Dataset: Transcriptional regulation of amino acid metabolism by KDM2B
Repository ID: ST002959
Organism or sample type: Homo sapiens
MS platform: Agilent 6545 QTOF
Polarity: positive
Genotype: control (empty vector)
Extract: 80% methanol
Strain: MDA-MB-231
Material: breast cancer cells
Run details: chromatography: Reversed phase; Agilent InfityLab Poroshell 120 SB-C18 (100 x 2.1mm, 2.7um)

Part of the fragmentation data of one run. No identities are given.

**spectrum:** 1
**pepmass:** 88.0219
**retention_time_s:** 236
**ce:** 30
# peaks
56.0502 35
69.0707 121
70.0657 999
72.9987 86

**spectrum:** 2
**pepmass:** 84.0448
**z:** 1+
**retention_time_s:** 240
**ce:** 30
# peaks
55.0552 24
56.0503 208
56.9656 6
71.9525 7
84.0447 999

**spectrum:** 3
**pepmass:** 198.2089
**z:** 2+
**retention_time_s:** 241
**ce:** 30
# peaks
58.0660 802
69.0707 60
71.6576 58
74.0971 274
81.0707 54
83.0862 50
95.0854 54
100.0760 68
107.0859 45
111.1177 62
120.0813 704
121.1011 51
140.1440 999
141.1471 88
143.1548 94
161.6645 51
166.0870 396
180.1016 44
198.2079 149
256.2757 575
257.2785 99
282.2894 106

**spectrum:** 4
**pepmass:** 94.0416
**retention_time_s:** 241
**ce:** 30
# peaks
49.9996 199
53.0394 999
61.0293 241
66.0470 451
67.0552 545
84.0389 193
84.9702 200
91.0552 918

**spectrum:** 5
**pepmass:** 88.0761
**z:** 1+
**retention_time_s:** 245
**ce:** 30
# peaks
56.0502 8
68.0504 6
69.0707 12
70.0662 239
72.9989 20
88.0763 999

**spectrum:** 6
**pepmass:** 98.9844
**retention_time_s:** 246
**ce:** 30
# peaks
55.0552 19
70.0657 11
71.0500 62
81.0707 13
83.0137 10
98.9846 999

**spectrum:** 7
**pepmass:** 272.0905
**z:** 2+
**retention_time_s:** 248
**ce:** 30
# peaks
70.6331 118
76.0225 143
84.0454 280
119.0494 509
120.0812 315
123.0440 999
130.0496 83
147.0449 515
161.0967 120
162.0923 207
165.0544 838
166.0587 86
179.0491 531
189.0329 309
203.8831 90
208.0973 515
232.0741 474
233.0597 443
258.9027 130
259.8735 95
304.0974 86
308.0895 138

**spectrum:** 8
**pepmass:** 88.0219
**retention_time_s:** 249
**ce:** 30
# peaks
56.0503 37
69.0706 41
70.0657 999
72.9988 103

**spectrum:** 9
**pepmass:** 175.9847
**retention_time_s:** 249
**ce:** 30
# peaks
74.9383 32
84.9605 23
86.0068 27
88.0222 999
89.0255 32
90.0175 21
95.0169 25
114.9570 175
115.9644 92
116.9719 74
117.9801 141
130.0327 854
131.0360 51
132.9670 66
143.9596 29
161.0090 62
161.9706 44

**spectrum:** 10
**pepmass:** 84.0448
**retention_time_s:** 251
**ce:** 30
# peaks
55.0551 25
56.0503 192
67.0552 5
71.9525 5
84.0455 999

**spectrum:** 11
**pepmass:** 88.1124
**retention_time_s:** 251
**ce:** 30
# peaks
56.0503 43
68.0504 25
70.0657 999
72.0452 31
72.9988 82

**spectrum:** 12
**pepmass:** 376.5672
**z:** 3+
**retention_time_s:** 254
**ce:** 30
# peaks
84.0812 306
86.0969 403
95.9674 51
100.3358 52
125.6425 54
129.1022 999
143.1173 266
246.6268 52
308.1818 71
358.7043 324
405.7992 55
532.3235 71
619.3480 165
716.4025 417
717.3975 223

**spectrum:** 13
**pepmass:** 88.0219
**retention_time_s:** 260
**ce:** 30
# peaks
56.0502 33
69.0708 50
70.0657 999
72.9988 90

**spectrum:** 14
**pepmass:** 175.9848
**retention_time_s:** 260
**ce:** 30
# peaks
74.9384 25
86.0069 22
88.0222 999
89.0255 43
95.0169 20
114.9571 191
115.9642 109
116.9717 91
117.9800 171
130.0326 849
131.0361 55
132.9670 75
141.0549 22
143.9590 36
161.0092 70
161.9691 46

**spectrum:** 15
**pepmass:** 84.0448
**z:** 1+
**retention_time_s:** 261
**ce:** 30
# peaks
55.0551 24
56.0503 192
71.9531 5
84.0455 999

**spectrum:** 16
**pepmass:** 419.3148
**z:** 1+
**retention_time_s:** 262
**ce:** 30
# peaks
57.0710 448
71.0864 999
72.0899 26
85.1018 559
86.1054 27
149.0232 893
150.0273 24
167.0332 28

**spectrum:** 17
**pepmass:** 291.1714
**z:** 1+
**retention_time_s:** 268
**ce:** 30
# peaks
57.0738 30
66.9340 28
90.0556 32
93.0155 26
129.0719 50
157.0666 113
173.0790 41
185.0975 53
186.0919 181
202.1083 31
210.0932 73
227.1086 160
228.1045 999
229.1084 38
230.1016 47
244.0283 28
245.1166 94
246.1128 897
247.1161 54
254.1027 37
272.1100 39

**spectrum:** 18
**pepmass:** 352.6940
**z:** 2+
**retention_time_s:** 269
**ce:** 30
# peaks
58.1567 139
60.3237 156
74.0608 589
84.0820 298
86.0968 999
88.0402 224
102.0553 161
116.0355 202
134.0452 820
141.0660 181
153.8803 159
159.0777 300
235.0908 194
263.1747 211
272.1781 176
340.7292 143
343.6892 166
357.2129 770
442.3054 631
543.3485 223
571.3416 280
660.9987 196

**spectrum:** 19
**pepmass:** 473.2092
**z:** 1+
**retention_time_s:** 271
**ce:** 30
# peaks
70.0662 24
129.0719 28
157.0665 26
168.0467 65
186.0928 88
202.1086 82
209.0972 152
210.0929 999
211.0956 82
227.1086 44
228.1047 322
246.1133 42
253.1030 26
254.0981 77
272.1100 47
308.1436 78
326.1575 49
338.1607 43
356.1656 53
384.1659 32
437.1897 45
455.1975 38

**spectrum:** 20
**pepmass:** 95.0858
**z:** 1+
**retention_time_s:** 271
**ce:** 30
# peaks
55.0552 288
62.9908 171
67.0554 895
93.0708 265
95.0863 999

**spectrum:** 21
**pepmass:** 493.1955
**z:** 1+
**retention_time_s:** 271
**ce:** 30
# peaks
76.0225 39
112.1119 185
130.1228 42
158.1173 999
159.1218 32
162.0217 74
179.0493 201
189.0329 45
202.1080 230
220.1191 41
233.0596 202
244.0281 29
247.0496 36
256.0260 75
274.0356 205
292.0491 179
300.1373 62
308.0893 90
345.0782 75
362.0771 31
363.0792 39
457.1281 47

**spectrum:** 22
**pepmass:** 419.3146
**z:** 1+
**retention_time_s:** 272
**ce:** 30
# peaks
57.0710 444
71.0864 999
72.0899 29
85.1019 524
86.0970 25
149.0232 792
150.0273 33
167.0352 39
342.9471 26
360.9565 21

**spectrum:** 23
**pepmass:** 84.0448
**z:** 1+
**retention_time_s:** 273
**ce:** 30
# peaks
55.0552 24
56.0503 205
71.9525 7
84.0447 999

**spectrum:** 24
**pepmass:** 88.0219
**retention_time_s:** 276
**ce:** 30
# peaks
56.0501 34
68.0504 24
69.0706 63
70.0662 999
72.9988 74

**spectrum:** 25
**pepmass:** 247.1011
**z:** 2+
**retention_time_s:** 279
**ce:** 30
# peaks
76.0225 150
84.0447 392
86.0970 439
88.0402 398
112.1130 423
130.0495 218
132.1018 999
141.1024 151
158.1172 663
162.0217 156
164.0715 109
166.0869 261
169.5800 165
179.0490 262
183.1121 139
187.1079 346
192.5826 455
201.1225 743
212.0910 353
215.5847 303
233.0596 123
300.1372 136

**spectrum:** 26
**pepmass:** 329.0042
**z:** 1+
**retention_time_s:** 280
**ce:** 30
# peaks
57.0709 42
59.0322 26
71.0863 30
75.0272 111
77.0423 28
85.1018 22
91.0577 30
93.0376 68
98.9846 999
117.0726 25
174.9928 91
176.9904 41

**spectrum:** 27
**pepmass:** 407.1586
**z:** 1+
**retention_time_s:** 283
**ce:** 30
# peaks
70.0068 88
76.0225 32
84.0455 21
156.0648 999
157.0703 38
179.0494 23
183.1145 33
184.0603 965
185.0641 33
259.0727 70
280.8286 21
287.0690 109
342.0633 22
344.0944 37
344.2337 24
376.6647 21

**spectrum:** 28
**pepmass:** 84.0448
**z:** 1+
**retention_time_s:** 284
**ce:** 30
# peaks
55.0552 22
56.0503 214
71.9531 8
84.0447 999

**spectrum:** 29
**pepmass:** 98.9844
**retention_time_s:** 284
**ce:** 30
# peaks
55.0552 15
58.0295 14
70.0662 10
71.0499 38
83.0137 13
98.9846 999

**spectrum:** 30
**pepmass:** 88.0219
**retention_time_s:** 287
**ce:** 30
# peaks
56.0502 35
68.0499 25
69.0707 55
70.0657 999
72.9988 97

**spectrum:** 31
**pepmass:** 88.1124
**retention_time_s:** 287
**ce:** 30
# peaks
56.0502 35
69.0707 25
70.0657 999
71.0692 23
72.0452 34
72.9988 73

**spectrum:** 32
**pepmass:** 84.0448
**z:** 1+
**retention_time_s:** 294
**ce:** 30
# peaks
55.0551 22
56.0503 206
56.9660 10
71.9525 9
84.0455 999

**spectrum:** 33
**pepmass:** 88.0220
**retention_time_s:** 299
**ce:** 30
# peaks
56.0506 36
68.0503 27
69.0707 55
70.0662 999
72.9988 77

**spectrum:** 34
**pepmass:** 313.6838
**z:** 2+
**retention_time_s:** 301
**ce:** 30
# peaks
56.0507 163
70.0657 668
71.5806 126
74.0609 999
75.0265 90
84.0447 242
91.0550 428
190.6230 420
201.8496 102
223.2881 93
224.0146 86
240.1592 171
241.1471 148
254.1603 177
263.1625 265
275.0541 94
336.0416 90
412.2323 164
428.2601 146
525.3115 664
526.3062 125
538.6938 87

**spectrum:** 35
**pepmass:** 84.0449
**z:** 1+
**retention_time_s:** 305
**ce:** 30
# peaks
55.0552 17
56.0503 192
56.9656 9
84.0447 999

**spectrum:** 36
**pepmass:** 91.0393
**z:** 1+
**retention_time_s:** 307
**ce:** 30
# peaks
59.0309 121
65.0395 99
70.0662 84
71.0795 67
72.0817 999

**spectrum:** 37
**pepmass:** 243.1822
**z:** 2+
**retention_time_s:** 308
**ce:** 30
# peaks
52.7617 48
62.0610 220
68.8291 47
71.6294 121
81.0707 64
81.7304 49
101.4992 53
102.0914 999
103.3663 50
123.1169 311
163.8683 49
200.4508 52
222.9026 53
229.9296 90
243.1854 482
256.9149 55
302.1949 740
303.1991 168
424.3033 140

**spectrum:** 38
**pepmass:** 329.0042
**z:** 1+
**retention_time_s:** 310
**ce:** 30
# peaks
57.0709 58
59.0322 24
61.0112 30
71.0863 33
73.0473 27
75.0266 94
85.0475 25
91.0585 29
93.0376 62
98.9845 999
174.9925 77
176.9904 47

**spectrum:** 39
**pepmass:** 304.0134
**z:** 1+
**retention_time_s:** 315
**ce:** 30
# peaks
55.9355 82
111.1177 56
130.0650 999
131.0731 254
132.0805 80
144.0806 98
159.0911 85
200.0020 47
216.9819 48
217.9888 63
218.9966 58
220.0052 36
234.9917 48
237.0066 51
244.0066 94
258.0081 53
259.0055 43
260.0018 84
264.0195 69
276.0303 47
277.0290 301
287.9963 98

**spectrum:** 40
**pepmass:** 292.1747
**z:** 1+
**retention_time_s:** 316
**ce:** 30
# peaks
53.9482 509
82.9019 561
96.9766 540
100.0020 654
149.0233 778
177.1200 593
234.8824 999
246.9062 679
247.1824 657

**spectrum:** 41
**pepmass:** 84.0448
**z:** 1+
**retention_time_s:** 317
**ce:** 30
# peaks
55.0552 33
56.0503 198
71.9525 9
84.0447 999

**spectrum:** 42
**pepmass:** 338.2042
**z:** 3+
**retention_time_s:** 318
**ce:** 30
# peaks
86.0972 389
98.0608 137
112.0872 183
115.0870 85
116.0711 132
175.1183 731
190.0529 90
194.1025 133
213.6498 229
226.6710 122
270.1917 156
273.1175 94
332.5345 168
338.2071 999
383.7520 92
387.1974 298
409.2636 253
419.7479 315
420.2458 91
428.7567 430
474.2239 192
587.3156 109

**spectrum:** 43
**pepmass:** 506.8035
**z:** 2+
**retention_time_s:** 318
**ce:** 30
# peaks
88.0763 166
115.0870 88
136.0625 326
175.1182 933
428.7564 260
468.2764 103
468.7765 84
476.7907 117
477.2848 200
485.7947 462
486.2911 183
489.2849 311
489.7780 280
490.2822 134
497.8012 999
498.2965 977
498.7939 320
506.8021 213
821.4482 218
838.4781 179
839.4923 122
997.0928 91

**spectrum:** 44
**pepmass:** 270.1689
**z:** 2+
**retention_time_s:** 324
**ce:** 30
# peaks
57.0709 130
69.0707 119
70.0657 999
71.6311 119
83.0862 171
89.0605 81
97.1017 193
103.0392 119
111.1166 131
127.0868 424
136.0610 85
137.0660 84
153.0922 75
155.0822 113
160.0431 74
241.6594 245
250.3229 65
253.1679 196
272.1739 170
288.2016 152
385.2535 598
386.2598 76

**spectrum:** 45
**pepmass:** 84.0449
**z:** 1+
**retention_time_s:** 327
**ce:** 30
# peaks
55.0552 26
56.0503 201
71.9525 5
84.0455 999

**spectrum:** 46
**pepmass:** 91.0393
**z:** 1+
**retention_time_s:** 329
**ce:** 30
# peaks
59.0309 115
72.0817 999
73.0461 121
77.0416 80
91.0394 600

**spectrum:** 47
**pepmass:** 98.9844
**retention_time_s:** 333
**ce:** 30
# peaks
55.0552 11
69.0342 11
70.0657 8
71.0499 25
81.0707 17
83.0862 9
98.9845 999

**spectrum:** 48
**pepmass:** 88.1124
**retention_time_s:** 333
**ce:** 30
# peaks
56.0502 35
68.0504 25
69.0707 26
70.0657 999
72.0453 43
72.9989 85

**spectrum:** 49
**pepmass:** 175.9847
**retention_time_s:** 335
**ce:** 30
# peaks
74.9384 26
84.9602 33
86.0068 29
88.0222 999
89.0254 35
95.0169 20
114.9571 241
115.9643 130
116.9716 101
117.9800 212
130.0326 866
131.0361 52
132.9670 89
133.9749 21
143.9592 46
161.0087 69
161.9692 56

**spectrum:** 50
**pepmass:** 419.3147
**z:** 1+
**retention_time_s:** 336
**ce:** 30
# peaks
57.0709 452
71.0863 999
72.0899 36
85.1018 545
86.1054 22
149.0232 856
150.0273 45
167.0352 34

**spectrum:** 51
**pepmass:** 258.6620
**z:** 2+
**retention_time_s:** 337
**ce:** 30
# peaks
57.0709 61
120.0812 999
121.0847 71
137.0615 38
153.6127 56
166.0868 184
176.1227 58
205.2763 38
227.1476 51
229.9263 47
235.6590 278
236.1611 98
240.1698 94
241.1542 62
250.1502 45
258.6621 363
306.2150 194
307.2194 37
334.2145 123
351.2369 198
369.2525 420
370.2513 75

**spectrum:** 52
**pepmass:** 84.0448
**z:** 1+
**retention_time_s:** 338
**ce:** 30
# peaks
53.0028 6
55.0552 31
56.0503 196
56.9656 9
67.0552 7
71.9525 11
78.8786 5
84.0447 999

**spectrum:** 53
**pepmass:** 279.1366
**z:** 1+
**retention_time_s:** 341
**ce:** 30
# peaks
56.0503 26
57.0709 46
74.0246 45
75.0271 55
86.0971 321
130.0495 108
149.0231 197
166.0526 999
167.0557 30
180.1016 70
195.0808 26
215.1383 333
223.0762 48
279.1358 119

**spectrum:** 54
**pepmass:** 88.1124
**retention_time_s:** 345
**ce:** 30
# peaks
56.0503 47
70.0662 999
72.0454 42
72.9988 89

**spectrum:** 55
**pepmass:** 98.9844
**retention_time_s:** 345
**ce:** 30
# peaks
55.0188 9
58.0295 7
69.0342 9
71.0499 27
81.0707 18
82.0290 8
83.0862 12
98.9845 999

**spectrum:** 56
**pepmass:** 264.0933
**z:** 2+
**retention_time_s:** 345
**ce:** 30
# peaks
70.0657 142
70.2368 112
76.0398 182
84.0447 493
86.0969 251
98.0608 115
103.0549 252
107.0492 95
130.0493 266
131.0494 346
146.0956 609
162.0216 181
169.0867 281
179.0489 378
186.5728 101
189.0332 129
192.1016 999
209.5737 256
232.0740 127
232.5769 202
233.0600 292
308.0895 104

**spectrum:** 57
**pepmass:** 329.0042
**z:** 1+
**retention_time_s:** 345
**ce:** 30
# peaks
57.0709 37
59.0322 24
71.0863 28
72.0806 22
73.0473 21
75.0270 92
83.0862 27
91.0585 29
93.0376 42
97.1017 28
98.9845 999
174.9928 104
176.9882 42
283.1822 29

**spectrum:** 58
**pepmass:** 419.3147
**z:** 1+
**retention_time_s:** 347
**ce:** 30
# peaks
57.0710 431
71.0863 999
72.0899 36
85.1018 546
86.1054 31
127.1479 22
149.0232 871
150.0273 34
167.0352 36

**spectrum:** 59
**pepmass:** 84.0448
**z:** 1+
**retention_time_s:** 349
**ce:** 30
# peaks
55.0553 32
56.0503 219
57.0533 6
71.9525 8
72.8783 5
84.0447 999

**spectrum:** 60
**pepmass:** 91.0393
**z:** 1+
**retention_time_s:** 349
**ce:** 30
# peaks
59.0309 187
65.0395 96
70.0662 83
72.0817 999
72.9379 69
73.0461 105
77.0410 76

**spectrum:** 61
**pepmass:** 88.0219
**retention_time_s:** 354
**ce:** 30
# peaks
56.0506 38
68.0504 29
69.0706 62
70.0662 999
72.9987 96

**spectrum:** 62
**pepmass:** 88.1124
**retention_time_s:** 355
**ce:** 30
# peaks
56.0502 33
68.0504 25
69.0707 21
70.0662 999
72.0451 43
72.9988 87

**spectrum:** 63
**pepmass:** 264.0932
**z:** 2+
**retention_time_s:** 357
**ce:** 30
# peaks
76.0224 228
84.0448 401
98.0608 96
103.0548 243
107.0492 93
120.0813 151
130.0499 283
131.0495 233
145.0862 150
146.0960 749
158.0626 107
162.0223 235
169.0870 379
179.0492 430
183.1027 156
192.1020 999
193.1061 100
209.5739 255
232.5776 274
233.0594 254
291.0674 124
308.0895 112
